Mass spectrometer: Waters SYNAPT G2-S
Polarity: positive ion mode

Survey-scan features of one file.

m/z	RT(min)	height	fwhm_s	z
490.2829	6.54	1.2e3	16	-
128.9863	6.54	1.0e3	26	-
327.1990	6.54	7.2e2	21	-
305.1845	6.54	5.5e2	21	-
241.9982	6.62	6.4e3	14	-
204.0333	6.62	6.2e3	14	-
379.1351	6.62	5.1e3	17	-
149.0602	6.62	5.1e3	14	-
423.1618	6.62	5.1e3	26	-
264.0541	6.62	4.9e3	14	-
467.1889	6.62	4.7e3	21	-
210.0502	6.62	4.7e3	14	-
625.3616	6.62	4.7e3	17	-
226.0240	6.62	4.2e3	17	-
131.0497	6.62	3.8e3	14	-
644.1626	6.62	3.7e3	14	-
248.0773	6.62	3.5e3	14	-
354.1843	6.62	3.3e3	37	-
398.1735	6.62	2.9e3	37	-
416.2632	6.62	2.6e3	29	-
642.1514	6.62	2.3e3	33	-
288.1797	6.62	2.3e3	24	-
643.1573	6.62	2.1e3	21	-
721.5037	6.62	2.0e3	24	-
645.1564	6.62	1.7e3	17	-
397.0648	6.62	1.3e3	21	-
458.3453	6.62	1.3e3	26	-
251.1370	6.62	1.1e3	21	-
356.0702	6.62	1.1e3	75	-
807.5675	6.62	8.9e2	21	-
536.2418	6.69	8.2e3	17	-
337.2516	6.69	7.2e3	21	-
155.0819	6.69	7.1e3	17	-
191.0852	6.69	6.3e3	12	-
520.2683	6.69	5.6e3	17	-
554.2525	6.69	5.6e3	21	-
558.2247	6.69	5.6e3	17	-
595.3469	6.69	5.1e3	29	1
574.1993	6.69	4.7e3	22	-
464.2790	6.69	4.3e3	21	-
547.3541	6.69	3.5e3	17	-
319.2412	6.69	2.2e3	17	-
525.3716	6.69	2.0e3	34	-
523.3537	6.69	1.3e3	63	-
179.0678	6.77	5.0e3	24	-
104.1074	6.77	4.8e3	17	-
282.0489	6.77	3.1e3	17	-
115.0544	6.77	2.4e3	17	-
125.0714	6.77	1.6e3	26	-
523.3585	6.77	1.4e3	38	-
836.2393	6.77	1.2e3	29	-
633.3001	6.77	1.1e3	22	-
321.1349	6.77	1.1e3	24	-
132.0813	6.83	6.5e3	17	-
333.0667	6.83	5.4e3	24	-
143.0729	6.83	5.4e3	17	-
142.0658	6.83	5.1e3	21	-
281.0084	6.83	4.5e3	16	-
141.0663	6.83	4.4e3	26	-
130.0652	6.83	2.9e3	17	-
475.1706	6.83	2.7e3	12	-
112.1123	6.83	2.7e3	26	-
117.0576	6.83	2.3e3	17	-
361.0614	6.83	1.9e3	24	-
361.0995	6.83	1.8e3	16	-
222.1700	6.83	1.3e3	26	-
437.1331	6.83	9.0e2	24	-
578.2806	6.83	8.2e2	37	-
353.1826	6.91	5.8e3	16	-
167.0815	6.91	4.3e3	21	-
553.2918	6.91	2.1e3	26	-
330.2019	6.91	2.1e3	21	-
136.0761	6.91	1.6e3	34	-
456.3301	6.91	1.5e3	26	-
453.2085	6.91	1.4e3	108	-
629.3114	6.91	8.3e2	82	-
214.0924	6.97	6.9e3	12	-
285.1655	6.97	5.6e3	24	-
208.0139	6.97	4.4e3	21	-
176.0660	6.97	3.9e3	24	-
112.8961	6.97	3.6e3	21	-
200.1756	6.97	3.4e3	50	-
339.0996	6.97	2.6e3	24	-
568.3372	6.97	2.5e3	29	-
192.0397	6.97	2.4e3	29	-
114.8935	6.97	1.9e3	33	-
215.0943	6.97	1.8e3	21	-
317.0925	6.97	1.3e3	29	-
503.1061	6.97	1.1e3	55	-
761.3850	6.97	8.7e2	50	-
285.3343	6.97	8.4e2	79	-
102.0920	6.97	8.2e2	41	-
368.4221	6.97	6.8e2	38	-
524.3685	7.03	3.9e3	46	-
162.1128	7.03	3.5e3	26	-
170.0492	7.03	3.2e3	24	-
436.1293	7.03	3.0e3	38	-
381.2508	7.03	2.9e3	21	-
155.0818	7.03	2.6e3	16	-
663.4503	7.03	2.5e3	50	1
239.1135	7.03	2.4e3	16	-
266.1604	7.03	2.3e3	17	-
307.1465	7.03	2.2e3	33	-
252.1700	7.03	2.2e3	21	-
252.0512	7.03	2.1e3	29	-
582.2978	7.03	1.8e3	16	-
129.1027	7.03	1.8e3	46	-
279.1341	7.03	1.8e3	16	-
577.2762	7.03	1.7e3	42	-
171.1495	7.03	1.7e3	46	-
409.2821	7.03	1.7e3	21	-
308.2171	7.03	1.6e3	21	-
298.1853	7.03	1.6e3	50	-
585.2894	7.03	1.5e3	42	-
213.1233	7.03	1.5e3	21	-
190.1435	7.03	1.4e3	26	-
111.0919	7.03	1.3e3	21	-
497.2345	7.03	1.2e3	100	-
290.2065	7.03	1.2e3	79	-
316.1854	7.03	1.1e3	33	-
820.5220	7.03	1.0e3	16	-
194.1181	7.03	9.9e2	55	-
156.0780	7.03	9.2e2	33	-
149.0238	7.03	8.9e2	67	-
319.1521	7.03	8.3e2	26	-
483.2194	7.03	7.3e2	55	-
140.0019	7.03	7.1e2	53	-
536.1682	7.03	6.9e2	38	-
787.6038	7.03	6.7e2	21	-
187.1458	7.03	6.1e2	24	-
762.2262	7.03	6.1e2	34	-
230.9502	7.11	6.0e3	14	-
430.3147	7.11	5.9e3	17	-
292.2011	7.11	5.8e3	21	-
558.2937	7.11	4.8e3	29	1
520.3368	7.11	4.7e3	50	-
322.0820	7.11	4.5e3	17	-
212.9784	7.11	4.5e3	14	-
375.2219	7.11	3.9e3	17	-
186.0760	7.11	3.6e3	14	-
468.2806	7.11	3.5e3	21	-
126.0553	7.11	3.5e3	14	-
560.3088	7.11	3.2e3	21	-
544.3378	7.11	3.1e3	26	1
518.3208	7.11	3.0e3	21	-
606.2921	7.11	2.8e3	16	1
522.3525	7.11	2.7e3	46	-
203.1023	7.11	2.6e3	16	-
217.1050	7.11	2.5e3	21	-
168.0657	7.11	2.5e3	17	-
265.1119	7.11	2.2e3	17	-
147.0774	7.11	2.1e3	34	-
796.5211	7.11	2.0e3	21	-
409.1815	7.11	1.9e3	21	-
546.3523	7.11	1.9e3	33	-
779.1497	7.11	1.7e3	29	-
429.2398	7.11	1.7e3	26	-
758.5752	7.11	1.6e3	34	-
582.2874	7.11	1.2e3	21	-
100.0764	7.11	1.2e3	21	-
255.0916	7.11	1.1e3	17	-
439.1934	7.11	1.1e3	33	-
355.1852	7.11	9.0e2	54	-
778.3958	7.11	8.6e2	26	-
527.2445	7.11	8.0e2	50	-
297.1778	7.18	2.9e3	38	-
373.2730	7.18	2.8e3	21	-
102.0554	7.18	1.7e3	33	-
287.2432	7.18	1.6e3	33	-
836.2374	7.18	1.4e3	12	-
154.0847	7.18	8.2e2	29	-
350.2187	7.26	5.1e3	21	-
348.2376	7.26	2.8e3	13	-
215.1017	7.26	1.2e3	34	-
360.0102	7.32	4.9e3	12	-
159.0654	7.32	4.0e3	20	-
189.1345	7.32	4.0e3	17	-
171.0765	7.32	3.8e3	25	-
174.0386	7.32	3.2e3	12	-
223.1077	7.32	2.8e3	16	-
142.0867	7.32	1.2e3	21	-
235.1652	7.40	6.9e3	16	-
213.1576	7.40	2.2e3	16	-
114.0510	7.40	2.1e3	16	-
375.1039	7.40	1.1e3	29	-
133.0322	7.46	6.9e3	15	-
134.1180	7.46	6.0e3	79	-
188.0053	7.46	2.5e3	12	-
357.2779	7.46	1.7e3	17	-
194.0220	7.46	1.2e3	12	-
168.0325	7.46	1.2e3	12	-
160.9018	7.46	1.0e3	24	-
150.0583	7.46	8.1e2	20	-
758.5669	7.46	6.0e2	20	-
196.0824	7.52	3.5e3	12	-
195.1134	7.52	1.9e3	20	-
220.0829	7.52	1.8e3	12	-
835.2281	7.52	1.6e3	25	-
176.8756	7.52	1.6e3	45	-
359.1301	7.52	1.4e3	17	-
150.0223	7.60	2.4e3	13	-
130.0502	7.60	1.8e3	13	-
240.1065	7.65	7.1e2	29	-
222.1696	7.79	1.2e3	32	-
303.2319	7.79	1.0e3	25	-
523.0445	7.87	7.1e3	16	-
795.0579	7.87	6.2e3	16	-
273.0178	7.87	5.8e3	16	-
148.0044	7.87	5.1e3	16	-
813.0273	7.87	4.7e3	16	-
244.1112	7.87	4.5e3	16	-
318.1906	7.87	4.2e3	12	-
270.0102	7.87	2.6e3	17	-
275.0035	7.87	9.2e2	34	-
613.1573	7.87	6.4e2	25	-
634.3131	7.93	4.6e3	16	-
133.0771	7.93	1.6e3	16	-
230.2479	7.93	1.2e3	45	-
560.9935	7.93	1.0e3	33	-
707.9921	7.93	7.2e2	38	-
282.0670	7.99	7.1e3	12	-
157.0977	7.99	6.4e3	12	-
208.1697	7.99	5.4e3	34	1
284.3308	7.99	2.6e3	186	-
178.1439	7.99	2.6e3	33	-
385.2805	7.99	2.2e3	21	-
761.2166	7.99	2.0e3	50	1
439.0990	7.99	2.0e3	29	-
230.1573	7.99	1.4e3	33	-
395.1668	7.99	1.4e3	38	-
204.0558	7.99	1.2e3	21	-
199.1075	7.99	1.1e3	26	-
331.2078	7.99	7.3e2	20	-
762.3891	7.99	6.2e2	29	-
305.1570	7.99	5.6e2	29	-
233.0630	8.08	7.5e3	26	-
344.0313	8.08	4.9e3	42	-
674.8681	8.08	4.8e3	17	-
203.9313	8.08	2.9e3	26	-
821.8665	8.08	2.7e3	17	-
212.1027	8.08	1.9e3	17	-
350.9267	8.08	1.8e3	34	-
158.9968	8.08	1.4e3	26	-
305.1260	8.08	1.3e3	26	-
690.8429	8.08	1.3e3	17	-
453.2094	8.08	9.9e2	38	-
124.0873	8.08	8.4e2	24	-
249.1354	8.08	6.3e2	29	-
348.9298	8.14	7.5e3	26	-
511.8991	8.14	5.0e3	26	-
495.9254	8.14	4.9e3	26	-
334.1908	8.14	4.5e3	12	-
658.8954	8.14	4.5e3	17	-
174.1130	8.14	4.3e3	17	-
366.9011	8.14	2.7e3	26	-
479.9518	8.14	2.4e3	26	-
497.9223	8.14	1.8e3	17	-
513.8961	8.14	1.7e3	17	-
290.2071	8.14	1.2e3	34	-
536.1622	8.14	7.8e2	54	-
261.0480	8.22	7.1e3	17	-
160.0969	8.22	5.1e3	17	-
245.0741	8.22	4.5e3	17	-
332.9557	8.22	4.2e3	38	-
473.9339	8.22	3.8e3	29	-
281.0500	8.22	3.6e3	21	-
361.1386	8.22	2.7e3	17	-
636.9043	8.22	2.7e3	26	-
489.9085	8.22	2.5e3	33	-
783.8968	8.22	2.4e3	22	-
620.9311	8.22	2.1e3	22	-
457.9600	8.22	1.8e3	41	-
641.2888	8.22	1.7e3	29	-
598.9492	8.22	1.5e3	26	-
767.9247	8.22	1.4e3	17	-
558.2917	8.22	1.2e3	17	-
475.9292	8.22	1.1e3	17	-
428.2823	8.22	1.0e3	17	-
284.0103	8.22	7.4e2	26	-
185.9598	8.28	7.9e3	33	-
163.9691	8.28	6.2e3	46	-
369.1758	8.28	5.4e3	30	-
134.1179	8.28	4.1e3	33	-
609.3031	8.28	4.1e3	17	-
848.9824	8.28	3.4e3	29	-
255.1452	8.28	3.0e3	24	-
169.9860	8.28	2.9e3	54	-
295.0006	8.28	1.3e3	45	-
316.9811	8.28	1.2e3	26	-
187.9563	8.28	1.1e3	34	-
582.9727	8.28	1.1e3	34	-
604.9541	8.28	1.1e3	17	-
836.2349	8.28	8.2e2	41	-
273.0052	8.36	4.2e3	30	-
834.2374	8.36	3.9e3	45	-
435.9801	8.36	3.1e3	41	-
170.1652	8.36	2.8e3	16	-
826.9978	8.36	2.8e3	16	-
451.9531	8.36	2.2e3	24	-
326.9408	8.36	1.8e3	33	-
189.0180	8.36	1.6e3	41	-
323.1925	8.36	1.6e3	29	-
112.1127	8.36	1.5e3	17	-
147.9915	8.36	1.2e3	41	-
220.1178	8.36	1.1e3	26	-
523.0456	8.42	7.0e3	17	-
228.0980	8.42	6.6e3	12	-
251.0364	8.42	6.5e3	26	-
273.0186	8.42	5.5e3	17	-
148.0042	8.42	5.2e3	21	-
664.0298	8.42	5.0e3	17	-
375.2234	8.42	4.9e3	38	-
128.0180	8.42	3.8e3	16	-
308.2179	8.42	2.8e3	47	-
455.2828	8.42	2.2e3	16	-
298.1873	8.42	2.0e3	16	-
148.0972	8.48	7.5e3	16	-
246.1812	8.48	7.3e3	63	-
496.3384	8.48	7.1e3	42	1
795.0558	8.48	6.9e3	21	-
796.9040	8.48	6.5e3	21	2
482.1988	8.48	6.4e3	16	-
269.1235	8.48	6.1e3	25	-
421.1837	8.48	5.6e3	25	-
366.2134	8.48	5.6e3	12	-
294.1534	8.48	5.5e3	16	-
212.1281	8.48	5.3e3	21	-
571.8349	8.48	5.0e3	21	2
292.1179	8.48	4.8e3	30	-
130.0502	8.48	4.7e3	51	-
448.2571	8.48	4.6e3	17	-
492.2204	8.48	3.7e3	12	-
309.1654	8.48	3.4e3	30	-
158.0816	8.48	3.4e3	37	-
411.1629	8.48	3.3e3	56	-
123.0548	8.48	3.3e3	16	-
426.1728	8.48	3.3e3	16	-
797.3959	8.48	3.2e3	21	-
505.7748	8.48	3.1e3	38	2
520.3377	8.48	3.1e3	51	-
452.1901	8.48	3.0e3	21	-
456.1844	8.48	2.9e3	30	-
512.2120	8.48	2.7e3	16	-
143.1183	8.48	2.4e3	26	-
797.0500	8.48	2.4e3	21	-
291.1547	8.48	2.3e3	30	-
524.3692	8.48	2.3e3	38	-
385.1465	8.48	2.1e3	12	-
128.1076	8.48	2.1e3	12	-
568.3374	8.48	2.0e3	16	-
155.0816	8.48	1.9e3	25	-
428.2874	8.48	1.6e3	17	-
522.3529	8.48	1.6e3	33	-
255.0941	8.57	5.8e3	17	-
819.3934	8.57	4.3e3	17	-
423.2345	8.57	4.2e3	16	-
341.1222	8.57	4.0e3	30	-
469.0475	8.57	3.8e3	16	-
412.1602	8.57	3.4e3	16	-
553.2371	8.57	3.2e3	30	-
542.2020	8.57	2.5e3	21	-
243.0952	8.57	2.4e3	42	-
429.1117	8.57	1.9e3	22	-
166.0864	8.57	1.7e3	56	-
837.3801	8.57	1.6e3	21	-
184.0729	8.63	5.4e3	25	-
209.0920	8.63	4.9e3	33	-
359.2622	8.63	4.3e3	21	-
497.2310	8.63	2.7e3	30	-
430.3012	8.71	8.0e3	21	-
162.0765	8.71	7.7e3	26	-
222.0431	8.71	7.4e3	21	-
534.2939	8.71	7.0e3	26	-
342.1381	8.71	6.4e3	17	-
291.0692	8.71	6.3e3	17	-
455.1516	8.71	5.2e3	21	-
204.0324	8.71	5.2e3	30	-
350.1207	8.71	4.7e3	17	-
366.0942	8.71	4.4e3	50	-
355.1576	8.71	3.8e3	17	-
385.1126	8.71	3.7e3	21	-
404.2857	8.71	3.7e3	21	-
438.1744	8.71	2.9e3	22	-
542.1657	8.71	2.9e3	33	-
126.0552	8.71	2.7e3	30	-
413.1865	8.71	2.6e3	30	-
544.3376	8.71	2.5e3	25	-
225.1233	8.71	2.4e3	51	-
429.1647	8.71	2.1e3	21	-
186.0760	8.71	2.0e3	30	-
611.1846	8.71	1.6e3	85	-
442.1688	8.77	8.1e3	17	-
227.1132	8.77	6.5e3	12	-
196.0962	8.77	4.8e3	39	-
518.3200	8.77	4.6e3	21	-
194.1176	8.77	2.4e3	59	-
478.2071	8.77	1.8e3	35	-
158.1289	8.86	7.0e3	21	-
350.2275	8.86	6.7e3	21	-
567.3842	8.86	5.8e3	21	-
